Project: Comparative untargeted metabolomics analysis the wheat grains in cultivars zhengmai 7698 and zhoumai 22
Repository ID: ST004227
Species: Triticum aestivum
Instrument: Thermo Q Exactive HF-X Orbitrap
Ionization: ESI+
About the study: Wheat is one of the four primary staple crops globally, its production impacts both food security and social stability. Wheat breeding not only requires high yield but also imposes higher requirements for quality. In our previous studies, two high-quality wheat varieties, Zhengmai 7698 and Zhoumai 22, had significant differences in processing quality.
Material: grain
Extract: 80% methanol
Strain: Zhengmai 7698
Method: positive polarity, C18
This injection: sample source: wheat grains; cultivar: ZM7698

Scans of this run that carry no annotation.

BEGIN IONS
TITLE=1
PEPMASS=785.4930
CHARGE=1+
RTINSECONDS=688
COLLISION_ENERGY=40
184.0734 100
86.0970 22
125.0000 19
185.0770 12
462.2071 11
461.2036 11
124.9377 9
214.8629 4
END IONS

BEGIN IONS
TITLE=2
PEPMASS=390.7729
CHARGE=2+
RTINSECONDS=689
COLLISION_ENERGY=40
321.2274 100
478.3289 85
86.0969 42
303.2169 37
322.2295 28
479.3321 17
339.2383 16
163.0156 15
124.9999 13
304.2189 10
END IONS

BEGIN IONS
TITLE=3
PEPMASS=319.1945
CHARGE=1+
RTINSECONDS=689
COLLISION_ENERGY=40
319.1944 100
56.9648 19
214.0520 9
110.9756 8
260.1129 7
90.9772 5
200.0921 5
128.9862 5
71.9524 4
97.9680 4
END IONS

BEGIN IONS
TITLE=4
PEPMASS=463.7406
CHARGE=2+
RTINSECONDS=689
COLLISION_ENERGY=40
463.7406 100
502.3291 72
86.0970 68
443.1628 67
425.1520 61
310.9153 49
440.7378 36
95.0860 29
575.5024 29
433.3082 26
END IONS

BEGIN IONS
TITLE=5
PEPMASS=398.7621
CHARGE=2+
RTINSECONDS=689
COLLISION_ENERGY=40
319.1942 100
478.3289 70
337.2047 62
86.0969 40
320.1974 18
479.3326 17
163.0155 16
125.0000 15
56.9655 12
338.2081 11
END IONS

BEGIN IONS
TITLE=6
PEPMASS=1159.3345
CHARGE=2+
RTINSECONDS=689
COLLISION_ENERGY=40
780.5495 100
300.9581 51
781.5599 33
1539.1072 20
709.4525 20
721.4731 16
1538.0781 16
597.4833 14
575.5074 10
1137.3915 7
END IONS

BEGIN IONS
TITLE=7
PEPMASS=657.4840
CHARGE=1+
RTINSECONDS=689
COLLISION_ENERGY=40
319.1945 100
95.0860 76
300.9734 75
339.2217 69
337.2062 69
81.0705 67
67.0549 62
237.0796 45
69.0705 44
56.9656 39
END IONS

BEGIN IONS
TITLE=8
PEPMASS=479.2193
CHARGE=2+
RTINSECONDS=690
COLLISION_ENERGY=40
86.0970 100
456.2172 72
163.0155 43
125.0000 36
456.7186 34
87.1002 23
420.2594 17
71.0736 16
184.0734 13
457.2228 12
END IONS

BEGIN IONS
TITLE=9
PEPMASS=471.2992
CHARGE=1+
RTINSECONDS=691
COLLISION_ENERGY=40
369.2677 100
351.2570 40
471.2980 24
425.2931 18
56.9663 17
387.2783 16
370.2714 9
383.2834 8
427.1857 6
90.9772 5
END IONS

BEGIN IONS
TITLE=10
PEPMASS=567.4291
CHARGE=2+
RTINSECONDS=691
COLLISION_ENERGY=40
319.1945 100
478.3292 92
337.2050 72
86.0970 30
398.7621 30
479.3323 17
320.1981 14
163.0157 13
125.0000 11
313.2052 10
END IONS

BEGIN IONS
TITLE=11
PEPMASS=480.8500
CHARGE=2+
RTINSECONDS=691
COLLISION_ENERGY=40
457.2227 100
350.8924 77
462.4666 75
90.9771 48
282.9048 47
457.7248 43
86.0970 41
412.8630 35
224.2373 26
458.2175 24
END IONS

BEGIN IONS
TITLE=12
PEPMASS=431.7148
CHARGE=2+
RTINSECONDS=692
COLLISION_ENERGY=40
408.7120 100
409.2134 42
431.7149 40
319.1946 18
424.1925 13
362.2372 13
136.9313 12
154.9418 12
473.1980 11
422.7096 11
END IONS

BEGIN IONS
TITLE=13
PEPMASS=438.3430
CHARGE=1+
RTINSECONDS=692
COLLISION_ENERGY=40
406.3159 100
378.3212 72
396.3319 57
424.3268 43
410.2722 27
376.3062 24
438.3406 22
407.3187 20
397.3338 11
379.3244 11
END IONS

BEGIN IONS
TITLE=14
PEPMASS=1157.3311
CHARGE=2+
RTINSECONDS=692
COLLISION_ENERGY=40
1157.3214 100
778.0446 34
502.3304 19
778.5473 18
777.5441 16
478.3291 14
163.0156 13
184.0736 9
180.9577 9
503.3321 8
END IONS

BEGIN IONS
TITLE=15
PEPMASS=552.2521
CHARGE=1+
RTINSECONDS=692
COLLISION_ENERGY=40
232.9281 100
158.9277 58
250.9386 43
524.2567 42
84.9602 30
214.9175 29
186.9227 22
204.9334 17
176.9383 15
552.2516 10
END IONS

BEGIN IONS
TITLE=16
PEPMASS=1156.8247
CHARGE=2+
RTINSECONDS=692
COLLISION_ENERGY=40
1156.8257 100
502.3297 27
778.0452 26
777.5430 24
478.3289 19
214.6688 14
163.0155 12
778.5455 12
184.0739 10
319.1933 8
END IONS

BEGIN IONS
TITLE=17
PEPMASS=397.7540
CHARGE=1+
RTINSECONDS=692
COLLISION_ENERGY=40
319.1935 100
337.2041 54
86.0967 42
163.0152 16
56.9654 16
124.9997 15
313.2044 9
71.0735 8
351.2202 8
184.0732 6
END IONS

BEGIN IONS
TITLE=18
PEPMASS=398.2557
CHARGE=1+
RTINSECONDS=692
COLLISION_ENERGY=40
319.1945 100
337.2050 57
86.0970 41
56.9656 16
163.0157 15
125.0001 14
313.2054 9
320.1981 8
71.0737 8
184.0733 6
END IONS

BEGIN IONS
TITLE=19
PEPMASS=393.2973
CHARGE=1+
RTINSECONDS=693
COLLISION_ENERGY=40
393.2971 100
232.9283 11
377.7608 7
158.9278 6
84.9602 5
250.9389 4
214.9177 3
186.9229 2
378.2642 2
56.9656 2
END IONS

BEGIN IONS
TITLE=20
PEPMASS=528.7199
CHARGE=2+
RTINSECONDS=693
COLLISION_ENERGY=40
232.9284 100
481.9361 68
575.5032 52
250.9389 43
158.9278 42
528.7192 40
86.0970 37
214.9177 37
84.9603 32
842.5216 28
END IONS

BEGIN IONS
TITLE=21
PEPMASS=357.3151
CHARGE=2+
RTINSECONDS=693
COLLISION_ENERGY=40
357.3152 100
188.6482 51
197.6535 49
206.6589 18
198.1553 14
189.1496 10
204.6613 10
215.5858 8
90.9772 7
288.9225 6
END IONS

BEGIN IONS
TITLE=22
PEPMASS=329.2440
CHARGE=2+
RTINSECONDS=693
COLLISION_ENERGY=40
319.1946 100
329.2428 88
197.1197 64
337.2048 63
339.2210 48
149.0124 40
321.2104 37
81.0705 37
56.9656 35
95.0860 34
END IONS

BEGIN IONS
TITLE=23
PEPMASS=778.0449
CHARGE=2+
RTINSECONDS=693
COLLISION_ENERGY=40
473.1979 100
778.0450 64
502.3300 60
136.9313 57
478.3291 52
319.1953 48
455.1874 47
154.9418 37
163.0159 32
210.9683 31
END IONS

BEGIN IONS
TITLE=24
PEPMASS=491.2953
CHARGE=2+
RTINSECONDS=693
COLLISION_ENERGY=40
491.2947 100
350.1670 33
351.1750 24
319.1945 22
337.2055 14
98.9758 11
214.9174 10
232.9284 10
170.9967 9
350.6690 8
END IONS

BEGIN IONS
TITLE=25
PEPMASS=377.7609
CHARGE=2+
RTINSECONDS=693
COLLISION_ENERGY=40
377.7607 100
395.3028 19
232.9286 9
56.9656 8
98.9758 8
283.1943 8
233.9319 7
158.9280 6
97.0290 6
158.9966 6
END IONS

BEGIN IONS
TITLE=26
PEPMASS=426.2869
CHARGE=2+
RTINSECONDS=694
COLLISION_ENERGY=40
426.2867 100
398.2922 89
319.1945 57
532.3770 44
86.0970 38
337.2051 38
380.2811 30
83.0862 28
88.9531 25
396.2759 17
END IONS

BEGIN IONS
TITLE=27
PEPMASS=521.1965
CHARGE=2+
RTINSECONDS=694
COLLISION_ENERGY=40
507.1990 100
507.7007 39
498.1928 31
319.1950 18
498.6957 17
337.2052 12
465.9599 9
274.0526 9
508.2050 9
232.9284 9
END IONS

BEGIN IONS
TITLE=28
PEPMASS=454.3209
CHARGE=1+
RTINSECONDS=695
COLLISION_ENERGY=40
422.2939 100
394.2991 76
376.2886 30
84.9602 28
392.2836 14
374.2729 12
423.2976 10
395.3028 9
56.9656 5
END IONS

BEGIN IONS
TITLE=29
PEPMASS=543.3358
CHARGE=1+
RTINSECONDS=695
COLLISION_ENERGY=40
84.9602 100
529.3201 80
511.3098 40
232.9283 36
158.9278 18
250.9388 15
214.9177 14
282.9051 14
474.8337 12
501.3247 12
END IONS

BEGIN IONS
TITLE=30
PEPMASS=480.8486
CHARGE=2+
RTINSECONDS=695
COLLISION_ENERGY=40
457.2226 100
457.7250 47
449.3387 31
350.8926 26
458.2202 23
86.0985 21
206.9291 18
90.9788 16
282.9039 16
188.9185 15
END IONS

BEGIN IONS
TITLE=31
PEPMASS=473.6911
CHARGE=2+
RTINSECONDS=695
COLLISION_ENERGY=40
473.6906 100
585.1454 58
362.2368 52
232.9284 38
84.9603 22
350.2371 20
214.9180 16
250.9395 15
238.8943 15
362.8867 14
END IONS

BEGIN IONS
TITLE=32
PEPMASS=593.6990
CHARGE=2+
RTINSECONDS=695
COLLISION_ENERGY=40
310.3103 100
232.9283 39
309.3264 30
611.8941 24
214.9178 18
327.3370 16
250.9389 16
575.5035 16
158.9279 15
593.6993 15
END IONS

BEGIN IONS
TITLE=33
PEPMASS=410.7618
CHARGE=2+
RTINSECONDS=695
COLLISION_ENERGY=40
319.1943 100
337.2050 70
502.3291 64
86.0970 44
151.0754 23
387.1905 20
163.0156 17
503.3322 16
320.1977 16
125.0000 15
END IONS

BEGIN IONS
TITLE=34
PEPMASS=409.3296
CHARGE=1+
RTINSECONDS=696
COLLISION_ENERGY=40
232.9283 100
158.9279 66
214.9178 47
84.9602 38
362.8860 37
250.9388 34
186.9229 30
409.3292 19
380.8966 19
204.9336 15
END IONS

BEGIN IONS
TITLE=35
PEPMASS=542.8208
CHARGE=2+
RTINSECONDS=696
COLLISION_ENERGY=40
529.3202 100
84.9603 69
232.9284 55
511.3102 42
214.9179 30
474.8330 30
492.8444 23
250.9388 21
282.9048 15
186.9228 15
END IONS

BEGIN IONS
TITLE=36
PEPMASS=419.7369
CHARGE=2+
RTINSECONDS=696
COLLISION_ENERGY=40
396.7343 100
397.2363 39
98.9759 21
419.7365 18
226.6037 16
110.9758 15
405.7397 13
235.6092 12
163.0157 11
86.0970 10
END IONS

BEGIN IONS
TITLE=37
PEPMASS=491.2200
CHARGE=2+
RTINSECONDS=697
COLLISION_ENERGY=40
468.2165 100
232.9280 66
319.1941 49
468.7192 43
350.1663 33
214.9174 31
337.2047 29
351.1749 26
362.8857 23
158.9276 23
END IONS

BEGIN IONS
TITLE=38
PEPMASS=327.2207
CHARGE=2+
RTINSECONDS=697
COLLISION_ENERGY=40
313.2049 100
331.2156 34
295.1947 23
317.1789 23
327.2232 20
56.9655 19
319.1946 13
232.9282 9
196.1116 9
314.2088 9
END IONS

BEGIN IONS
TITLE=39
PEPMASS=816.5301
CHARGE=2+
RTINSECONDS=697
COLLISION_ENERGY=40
816.5293 100
184.0732 63
214.3218 12
124.9999 9
575.5033 7
522.3143 5
214.2961 5
873.4724 4
521.3030 4
536.2898 3
END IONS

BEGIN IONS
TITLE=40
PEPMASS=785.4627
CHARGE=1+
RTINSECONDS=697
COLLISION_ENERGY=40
184.0735 100
86.0970 25
125.0000 19
136.9311 16
473.1979 16
154.9418 16
185.0769 12
210.9683 10
455.1867 8
172.9527 8
END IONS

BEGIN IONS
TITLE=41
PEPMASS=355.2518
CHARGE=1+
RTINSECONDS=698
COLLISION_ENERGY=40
341.2367 100
323.2264 26
56.9656 22
73.0475 17
91.0578 17
285.0095 14
323.1872 11
213.7763 11
342.2405 10
341.1996 7
END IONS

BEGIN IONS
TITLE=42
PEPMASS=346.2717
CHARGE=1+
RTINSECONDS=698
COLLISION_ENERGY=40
346.2719 100
158.9279 29
232.9283 28
84.9603 24
250.9389 14
233.9318 14
204.9337 12
186.9230 11
176.9388 9
234.9270 7
END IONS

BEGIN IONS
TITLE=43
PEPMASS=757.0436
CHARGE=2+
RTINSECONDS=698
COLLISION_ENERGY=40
184.0733 100
125.0000 15
757.0435 13
354.2314 8
336.2210 7
283.1945 5
END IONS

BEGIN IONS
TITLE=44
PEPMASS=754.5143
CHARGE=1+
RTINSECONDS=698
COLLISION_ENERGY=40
754.5222 100
396.2419 17
354.2321 13
300.9655 12
336.2209 10
283.1945 9
56.9656 8
184.0733 7
98.9756 3
709.8815 3
END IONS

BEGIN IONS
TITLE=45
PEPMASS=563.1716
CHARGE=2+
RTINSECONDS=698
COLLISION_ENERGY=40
563.1732 100
232.9283 54
319.1941 42
214.9177 33
84.9603 33
213.4684 24
540.1690 23
250.9383 23
337.2045 23
512.1594 23
END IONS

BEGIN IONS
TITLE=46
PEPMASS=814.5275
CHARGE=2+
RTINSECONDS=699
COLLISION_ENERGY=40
184.0735 100
816.5307 58
521.3079 30
535.2877 28
124.9998 15
317.2098 14
185.0774 14
300.9593 11
519.2908 7
243.0845 6
END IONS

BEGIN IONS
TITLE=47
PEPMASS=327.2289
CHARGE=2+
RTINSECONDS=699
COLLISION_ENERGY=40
313.2049 100
331.2155 34
317.1791 28
327.2242 26
295.1947 22
56.9649 18
319.1945 15
196.1161 12
232.9281 12
337.2051 10
END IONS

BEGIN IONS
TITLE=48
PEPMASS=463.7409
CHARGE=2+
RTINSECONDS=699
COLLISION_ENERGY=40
463.7405 100
443.1626 75
502.3288 71
425.1522 67
86.0969 62
310.9149 49
440.7379 33
369.9884 27
575.5043 25
292.9048 23
END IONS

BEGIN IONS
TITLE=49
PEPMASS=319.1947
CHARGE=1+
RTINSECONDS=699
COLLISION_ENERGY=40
319.1936 100
56.9647 19
206.9287 9
110.9754 7
160.9233 7
224.9391 6
84.9601 5
71.9516 5
188.9184 4
128.9857 4
END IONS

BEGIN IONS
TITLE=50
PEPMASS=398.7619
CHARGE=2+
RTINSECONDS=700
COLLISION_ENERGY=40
319.1945 100
478.3292 79
337.2049 57
86.0970 42
320.1979 18
479.3322 17
163.0156 16
125.0001 14
56.9656 14
313.2047 11
END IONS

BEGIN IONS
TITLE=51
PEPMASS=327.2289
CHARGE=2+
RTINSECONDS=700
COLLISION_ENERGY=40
313.2048 100
317.1788 30
331.2153 30
327.2243 27
295.1945 23
319.1941 16
196.1116 12
232.9281 11
337.2045 11
56.9638 10
END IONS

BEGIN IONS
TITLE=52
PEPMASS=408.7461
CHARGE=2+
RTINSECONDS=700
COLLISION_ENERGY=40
232.9282 100
362.8859 52
214.9177 51
158.9278 36
250.9388 33
380.8966 28
186.9228 28
317.1788 27
84.9602 20
500.3135 13
END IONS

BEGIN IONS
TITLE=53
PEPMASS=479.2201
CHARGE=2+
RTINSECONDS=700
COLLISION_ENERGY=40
456.2167 100
456.7184 40
86.0969 28
309.0890 13
163.0155 12
319.1941 11
124.9999 10
300.0839 9
136.9312 8
192.8889 7
END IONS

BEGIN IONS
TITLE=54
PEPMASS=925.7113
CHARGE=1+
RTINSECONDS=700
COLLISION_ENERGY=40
925.7062 100
300.9830 8
300.9410 7
81.0704 5
710.7362 4
95.0862 4
67.0551 3
102.8518 3
93.0701 3
430.9471 3
END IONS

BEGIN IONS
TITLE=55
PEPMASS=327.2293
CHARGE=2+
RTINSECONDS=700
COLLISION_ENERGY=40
313.2048 100
317.1788 32
331.2155 30
295.1945 22
319.1944 18
56.9668 14
232.9283 14
196.1117 13
337.2051 11
81.0720 10
END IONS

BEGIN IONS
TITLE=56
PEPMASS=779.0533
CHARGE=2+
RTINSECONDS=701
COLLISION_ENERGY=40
184.0735 100
473.1975 67
136.9312 39
154.9417 27
455.1865 24
210.9681 23
125.0001 22
319.1944 20
478.3292 16
474.2007 15
END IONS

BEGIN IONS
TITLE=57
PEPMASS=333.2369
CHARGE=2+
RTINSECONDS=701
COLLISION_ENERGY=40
333.2371 100
241.1109 27
353.1997 18
214.1220 14
57.0706 14
259.1218 11
71.0862 9
371.2103 9
232.9285 8
56.9655 8
END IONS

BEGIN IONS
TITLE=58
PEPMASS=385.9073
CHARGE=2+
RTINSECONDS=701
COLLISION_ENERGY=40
213.5446 100
339.2205 97
321.2103 70
232.9283 65
353.1985 59
241.1110 40
371.2086 37
84.9601 34
56.9656 32
313.2055 32
END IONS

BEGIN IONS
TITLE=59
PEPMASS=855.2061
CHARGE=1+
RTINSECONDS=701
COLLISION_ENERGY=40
855.2051 100
300.9866 11
300.9503 10
95.0863 8
81.0700 6
428.3748 6
END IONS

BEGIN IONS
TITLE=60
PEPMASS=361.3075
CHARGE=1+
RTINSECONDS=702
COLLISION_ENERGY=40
361.3104 100
232.9284 71
158.9279 44
84.9603 37
250.9389 33
204.9334 17
214.9180 17
186.9233 15
176.9384 14
300.9540 8
END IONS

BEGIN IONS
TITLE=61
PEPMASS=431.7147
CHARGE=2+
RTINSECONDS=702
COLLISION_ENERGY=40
408.7117 100
409.2133 44
431.7147 43
319.1942 19
409.7169 15
136.9311 15
362.2364 14
424.1922 14
473.1983 12
154.9417 12
END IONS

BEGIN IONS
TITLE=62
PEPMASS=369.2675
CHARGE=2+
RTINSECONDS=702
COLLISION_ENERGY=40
355.2520 100
337.2417 31
373.2625 20
56.9656 15
356.2579 13
232.9287 11
84.9604 10
214.8798 7
337.1844 7
355.1969 5
END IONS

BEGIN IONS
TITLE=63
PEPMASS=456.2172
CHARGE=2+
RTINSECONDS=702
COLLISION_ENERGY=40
456.2174 100
309.0893 31
443.1624 22
425.1523 20
300.0845 19
319.1948 19
313.2057 18
154.9418 17
337.2051 14
136.9310 12
END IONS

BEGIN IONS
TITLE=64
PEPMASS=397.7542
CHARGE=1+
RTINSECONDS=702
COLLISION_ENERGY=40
319.1943 100
337.2049 57
86.0969 46
56.9656 19
163.0156 17
125.0000 16
351.2207 10
71.0736 10
313.2050 9
184.0736 6
END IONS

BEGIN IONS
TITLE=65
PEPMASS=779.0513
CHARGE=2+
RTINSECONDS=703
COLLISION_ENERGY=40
184.0735 100
473.1978 71
136.9311 39
154.9417 27
210.9681 25
455.1872 25
125.0000 20
319.1943 18
474.2006 15
192.9575 14
END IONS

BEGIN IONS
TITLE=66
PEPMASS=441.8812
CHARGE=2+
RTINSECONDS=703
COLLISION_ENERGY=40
232.9284 100
214.9177 47
250.9388 39
158.9278 37
362.8860 30
186.9229 25
84.9602 24
380.8968 19
474.8331 15
204.9333 14
END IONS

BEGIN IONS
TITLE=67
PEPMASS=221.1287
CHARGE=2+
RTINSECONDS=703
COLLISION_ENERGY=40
221.1287 100
206.9291 61
160.9236 45
224.9395 42
132.9286 37
84.9602 31
90.9771 29
178.9341 28
188.9185 23
58.0659 19
END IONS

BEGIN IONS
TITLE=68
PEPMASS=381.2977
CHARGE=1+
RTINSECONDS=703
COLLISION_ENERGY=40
236.9213 100
232.9285 67
381.3000 63
162.9208 62
84.9603 51
254.9318 47
158.9279 44
250.9385 39
366.8791 25
218.9109 25
END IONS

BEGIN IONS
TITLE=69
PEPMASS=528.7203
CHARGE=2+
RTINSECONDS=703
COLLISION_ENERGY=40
232.9282 100
481.9356 72
158.9278 43
575.5035 43
250.9388 41
214.9177 40
84.9602 40
86.0969 37
528.7193 35
310.9152 25
END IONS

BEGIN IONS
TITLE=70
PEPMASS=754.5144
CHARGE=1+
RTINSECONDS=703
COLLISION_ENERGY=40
754.5221 100
396.2419 26
283.1944 19
354.2329 15
56.9655 15
300.9600 12
336.2194 11
232.9279 7
98.9757 4
184.0744 3
END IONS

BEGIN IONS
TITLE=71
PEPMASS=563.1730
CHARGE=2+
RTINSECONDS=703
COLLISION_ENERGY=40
563.1728 100
232.9284 60
213.5903 54
319.1943 39
214.9178 36
84.9603 34
540.1702 29
158.9281 26
512.1550 25
337.2049 25
END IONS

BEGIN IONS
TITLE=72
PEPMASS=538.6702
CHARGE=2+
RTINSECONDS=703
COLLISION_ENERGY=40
232.9282 100
585.1445 83
492.1946 81
214.9177 53
474.8333 40
250.9387 38
186.9228 34
158.9278 33
492.8435 32
204.9333 21
END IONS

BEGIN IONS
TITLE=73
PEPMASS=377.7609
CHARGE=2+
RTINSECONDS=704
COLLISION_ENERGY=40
377.7606 100
98.9758 8
283.1943 8
56.9655 7
158.9966 6
97.0289 5
336.2218 5
354.2313 4
232.9281 3
158.9277 3
END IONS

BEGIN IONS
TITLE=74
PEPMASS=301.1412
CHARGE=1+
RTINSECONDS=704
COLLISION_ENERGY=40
301.1408 100
84.9603 14
272.9033 5
254.8941 4
56.9653 4
273.0284 3
240.9100 3
232.9281 3
180.8945 2
222.9002 2
END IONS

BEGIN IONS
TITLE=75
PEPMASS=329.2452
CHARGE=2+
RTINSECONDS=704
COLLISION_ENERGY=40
329.2426 100
319.1945 94
337.2051 66
197.1194 60
339.2200 50
149.0122 49
232.9284 47
56.9656 45
84.9602 44
131.0017 42
END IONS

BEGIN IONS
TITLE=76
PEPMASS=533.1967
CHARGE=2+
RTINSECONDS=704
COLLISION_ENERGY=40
510.1935 100
510.6952 39
319.1947 32
519.1984 22
337.2047 20
213.5660 16
473.1250 12
232.9287 12
487.1933 12
84.9603 11
END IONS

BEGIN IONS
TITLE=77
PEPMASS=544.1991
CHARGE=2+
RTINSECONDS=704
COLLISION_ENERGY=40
507.1985 100
213.3964 62
232.9285 57
507.7005 41
84.9603 32
498.1917 29
214.9179 24
158.9280 24
319.1936 22
250.9404 20
END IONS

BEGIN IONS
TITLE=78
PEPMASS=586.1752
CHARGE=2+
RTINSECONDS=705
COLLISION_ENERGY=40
563.1721 100
232.9281 91
213.6372 79
563.6730 53
238.8942 50
158.9276 43
214.9175 42
319.1935 40
256.9034 39
250.9383 37
END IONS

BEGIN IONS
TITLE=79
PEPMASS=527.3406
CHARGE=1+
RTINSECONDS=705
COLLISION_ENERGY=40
84.9602 100
513.3253 82
232.9281 25
158.9280 15
495.3142 15
250.9385 12
214.9179 10
527.3385 8
186.9225 7
102.9706 7
END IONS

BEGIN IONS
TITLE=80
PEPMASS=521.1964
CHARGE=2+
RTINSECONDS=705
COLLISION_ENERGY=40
507.1987 100
507.7002 40
498.1934 33
319.1945 19
498.6949 14
337.2047 12
274.0524 9
313.2051 8
232.9283 8
508.2038 7
END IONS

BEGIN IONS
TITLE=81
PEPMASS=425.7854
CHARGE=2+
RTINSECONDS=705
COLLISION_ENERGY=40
319.1944 100
337.2050 74
532.3760 68
86.0970 60
232.9284 33
502.3288 25
163.0156 22
533.3781 21
125.0001 19
83.0860 17
END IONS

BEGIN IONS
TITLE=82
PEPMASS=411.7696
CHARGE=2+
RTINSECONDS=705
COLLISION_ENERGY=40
109.0651 100
97.0652 95
319.1945 57
337.2050 38
86.0970 36
339.2208 36
504.3442 35
502.3296 35
321.2102 28
69.0706 19
END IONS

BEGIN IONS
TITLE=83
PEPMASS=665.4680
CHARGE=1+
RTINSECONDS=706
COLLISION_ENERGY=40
665.4636 100
353.1990 44
241.1109 29
371.2122 25
409.2249 15
300.9662 14
205.0761 11
232.9290 11
259.1218 10
187.0647 10
END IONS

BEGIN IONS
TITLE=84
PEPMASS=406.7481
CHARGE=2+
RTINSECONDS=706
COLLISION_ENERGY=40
478.3292 100
335.1660 69
86.0969 62
375.2578 35
213.4838 32
163.0156 23
125.0001 23
479.3333 18
321.2272 14
232.9279 14
END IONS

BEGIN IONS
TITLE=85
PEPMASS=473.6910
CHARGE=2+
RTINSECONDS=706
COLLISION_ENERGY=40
473.6883 100
585.1448 64
362.2366 60
232.9283 41
84.9603 22
350.2368 20
238.8942 19
214.9177 16
256.9051 16
250.9386 15
END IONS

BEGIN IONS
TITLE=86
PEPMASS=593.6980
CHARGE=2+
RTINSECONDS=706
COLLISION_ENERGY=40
232.9280 100
611.8943 59
214.9177 47
158.9278 42
250.9388 41
593.6981 35
575.5029 35
310.3103 32
213.3866 31
86.0970 30
END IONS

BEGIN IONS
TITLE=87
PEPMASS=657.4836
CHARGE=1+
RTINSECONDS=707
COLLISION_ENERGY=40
232.9285 100
300.9694 84
319.1935 78
339.2209 63
84.9603 58
158.9281 53
337.2049 47
186.9226 44
214.9184 41
321.2105 30
END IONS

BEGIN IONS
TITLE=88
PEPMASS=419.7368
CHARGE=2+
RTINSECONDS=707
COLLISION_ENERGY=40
396.7342 100
397.2359 39
98.9757 19
419.7354 18
226.6035 18
405.7395 15
110.9756 13
215.2627 11
163.0153 10
235.6092 9
END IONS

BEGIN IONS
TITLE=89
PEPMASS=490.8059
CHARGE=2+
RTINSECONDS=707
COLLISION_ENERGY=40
468.2166 100
232.9281 46
468.7184 27
362.8856 24
319.1941 23
214.9176 20
158.9277 16
250.9386 15
309.0891 14
337.2043 14
END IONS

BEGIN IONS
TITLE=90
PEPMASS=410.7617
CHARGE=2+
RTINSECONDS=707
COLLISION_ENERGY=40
109.0651 100
97.0652 95
319.1944 65
337.2050 45
502.3290 39
86.0970 31
232.9284 20
69.0706 20
339.2209 19
81.0705 18
END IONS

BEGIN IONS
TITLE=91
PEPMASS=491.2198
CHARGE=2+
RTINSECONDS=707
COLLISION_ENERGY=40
468.2171 100
232.9283 42
468.7188 41
214.9177 24
319.1944 24
362.8860 22
158.9279 15
309.0893 15
337.2049 14
250.9389 14
END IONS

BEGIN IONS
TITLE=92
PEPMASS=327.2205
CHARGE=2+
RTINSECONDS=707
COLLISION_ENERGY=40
313.2047 100
331.2155 32
317.1789 28
327.2243 26
295.1945 21
56.9655 19
319.1946 16
196.1116 13
232.9283 12
337.2047 10
END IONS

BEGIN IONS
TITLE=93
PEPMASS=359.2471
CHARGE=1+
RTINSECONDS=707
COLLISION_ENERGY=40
313.2048 100
331.2156 30
295.1943 21
213.9913 18
56.9655 18
314.2076 11
327.2203 10
232.9286 9
84.9602 8
158.9276 7
END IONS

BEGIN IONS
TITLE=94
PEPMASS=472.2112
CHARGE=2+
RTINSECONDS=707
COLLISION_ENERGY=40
449.2089 100
86.0969 69
441.1246 61
326.8878 60
449.7126 59
385.9607 58
502.3291 46
270.8966 46
504.3447 41
319.1947 41
END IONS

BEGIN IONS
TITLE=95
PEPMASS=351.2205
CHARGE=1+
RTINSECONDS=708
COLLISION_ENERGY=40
319.1941 100
337.2046 68
206.9290 26
160.9234 17
56.9655 15
336.8864 15
188.9184 14
224.9394 14
320.1974 9
351.2203 9
END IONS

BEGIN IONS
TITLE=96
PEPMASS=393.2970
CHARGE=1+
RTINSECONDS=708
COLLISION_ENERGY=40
232.9282 100
158.9278 55
377.7606 55
250.9387 45
393.2968 40
84.9602 40
214.9177 27
186.9228 17
204.9337 16
176.9385 15
END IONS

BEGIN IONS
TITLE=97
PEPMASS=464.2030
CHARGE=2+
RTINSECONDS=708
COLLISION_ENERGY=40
443.1624 100
425.1518 94
86.0969 91
310.9154 72
502.3289 65
504.3444 39
369.9890 36
309.6236 31
440.7376 31
292.9049 29
END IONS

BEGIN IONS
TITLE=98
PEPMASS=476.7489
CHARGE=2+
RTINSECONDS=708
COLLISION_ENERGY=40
232.9283 100
86.0970 88
319.1948 53
84.9603 52
186.9229 49
158.9280 49
395.1773 43
81.0705 43
250.9389 42
214.9175 42
END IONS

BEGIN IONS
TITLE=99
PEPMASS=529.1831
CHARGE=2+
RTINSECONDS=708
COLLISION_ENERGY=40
232.9283 100
481.9361 75
250.9388 45
158.9279 41
214.9178 39
506.1789 37
86.0970 36
84.9603 35
575.5033 32
310.9158 29
END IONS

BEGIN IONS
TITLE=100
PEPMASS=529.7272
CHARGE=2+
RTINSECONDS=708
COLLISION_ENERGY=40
232.9282 100
481.9358 91
577.5180 46
506.1788 45
250.9387 44
158.9278 43
86.0970 42
214.9179 40
84.9602 40
529.7271 39
END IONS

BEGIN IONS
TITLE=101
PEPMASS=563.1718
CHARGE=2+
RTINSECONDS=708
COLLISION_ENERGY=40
563.1724 100
232.9282 49
319.1942 35
84.9602 30
214.9179 24
540.1671 22
337.2053 21
217.2646 20
512.1568 20
158.9278 20
END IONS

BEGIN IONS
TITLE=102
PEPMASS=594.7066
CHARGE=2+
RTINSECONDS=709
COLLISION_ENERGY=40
232.9283 100
611.8934 60
214.9176 50
158.9277 37
250.9389 37
594.7020 35
577.5196 31
86.0969 27
186.9228 26
84.9602 21
END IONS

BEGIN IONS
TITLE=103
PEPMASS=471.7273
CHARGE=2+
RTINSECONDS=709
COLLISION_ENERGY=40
449.2089 100
385.9613 55
86.0969 53
502.3289 53
441.1249 49
575.5020 46
326.8872 41
456.2159 35
270.8969 34
448.7277 33
END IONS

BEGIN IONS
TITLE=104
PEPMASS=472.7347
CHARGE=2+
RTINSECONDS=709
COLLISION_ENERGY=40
449.2098 100
585.1460 79
86.0970 72
362.2366 68
449.7146 67
385.9612 59
504.3434 59
577.5181 57
326.8878 56
441.1236 55
END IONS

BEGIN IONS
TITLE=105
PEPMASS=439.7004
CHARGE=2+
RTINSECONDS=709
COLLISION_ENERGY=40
378.2086 100
416.6987 95
473.1983 88
417.1996 45
319.1947 39
455.1869 37
337.2051 30
136.9311 28
154.9418 28
232.9284 23
END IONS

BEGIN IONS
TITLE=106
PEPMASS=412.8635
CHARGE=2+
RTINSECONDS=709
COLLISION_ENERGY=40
109.0650 100
97.0651 95
86.0969 54
319.1941 52
232.9283 49
339.2207 46
282.9052 38
504.3445 38
236.9212 38
110.0683 37
END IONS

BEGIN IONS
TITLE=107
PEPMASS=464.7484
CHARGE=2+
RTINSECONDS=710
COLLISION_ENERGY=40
433.3440 100
464.7521 95
443.1625 70
86.0969 68
425.1519 59
504.3436 54
310.9158 53
369.9882 32
441.7451 29
328.9259 25
END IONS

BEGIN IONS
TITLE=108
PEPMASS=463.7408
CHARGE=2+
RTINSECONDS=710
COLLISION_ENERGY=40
463.7419 100
443.1630 92
425.1522 86
86.0970 83
502.3292 81
310.9157 63
369.9887 36
440.7382 36
81.0704 32
575.5029 30
END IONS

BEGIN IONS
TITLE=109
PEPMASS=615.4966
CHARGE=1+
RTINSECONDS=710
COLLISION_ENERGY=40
615.4935 100
300.9653 4
232.9279 3
81.0704 3
67.0548 3
95.0858 2
84.9600 2
93.0705 2
79.0546 2
109.1013 2
END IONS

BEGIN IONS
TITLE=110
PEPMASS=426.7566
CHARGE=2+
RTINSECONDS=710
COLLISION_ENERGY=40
86.0970 100
232.9284 85
319.1941 84
502.3280 60
366.8630 48
337.2042 46
158.9280 39
250.9385 38
320.1982 34
84.9603 34
END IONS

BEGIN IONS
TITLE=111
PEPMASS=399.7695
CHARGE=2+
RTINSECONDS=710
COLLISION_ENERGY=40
478.3290 100
339.2207 93
321.2101 71
86.0970 63
479.3327 44
319.1943 31
320.1982 26
163.0154 24
125.0000 22
56.9656 22
END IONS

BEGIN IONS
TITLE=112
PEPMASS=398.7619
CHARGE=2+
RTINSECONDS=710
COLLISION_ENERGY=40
478.3289 100
319.1943 95
337.2048 58
86.0969 52
339.2207 33
321.2101 25
163.0155 21
125.0000 18
320.1977 17
479.3321 17
END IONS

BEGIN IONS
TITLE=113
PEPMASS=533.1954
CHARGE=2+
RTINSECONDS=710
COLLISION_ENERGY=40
510.1931 100
510.6943 46
319.1943 34
519.1981 25
337.2049 23
232.9283 16
215.7555 15
473.1259 12
274.0514 12
487.1913 12
END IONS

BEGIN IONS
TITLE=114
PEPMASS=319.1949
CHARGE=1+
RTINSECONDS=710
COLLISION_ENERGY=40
319.1942 100
206.9290 24
56.9656 24
84.9602 22
160.9234 21
224.9394 18
132.9285 12
188.9183 11
178.9342 9
110.9758 7
END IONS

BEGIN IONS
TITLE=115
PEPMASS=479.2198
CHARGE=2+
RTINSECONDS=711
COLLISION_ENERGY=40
456.2167 100
456.7185 41
86.0970 12
309.0890 11
319.1947 10
457.2218 10
300.0835 8
400.9465 8
136.9311 7
192.8890 7
END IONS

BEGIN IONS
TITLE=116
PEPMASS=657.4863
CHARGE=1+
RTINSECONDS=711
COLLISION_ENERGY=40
300.9460 100
232.9272 58
300.9886 43
319.1942 42
621.1810 27
233.8565 23
56.9655 21
254.8789 19
93.9752 18
END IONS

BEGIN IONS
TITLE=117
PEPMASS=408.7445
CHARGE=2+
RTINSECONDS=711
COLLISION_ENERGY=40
232.9281 100
362.8856 47
214.9176 43
250.9386 37
158.9277 34
380.8963 32
186.9227 26
84.9602 22
317.1785 19
204.9334 12
END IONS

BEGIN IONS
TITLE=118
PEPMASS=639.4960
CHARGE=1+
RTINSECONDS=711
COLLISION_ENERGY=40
639.4943 100
300.9748 5
71.0518 3
232.9284 2
71.0568 2
359.2543 1
81.0702 1
630.0734 1
146.9855 1
106.9868 1
END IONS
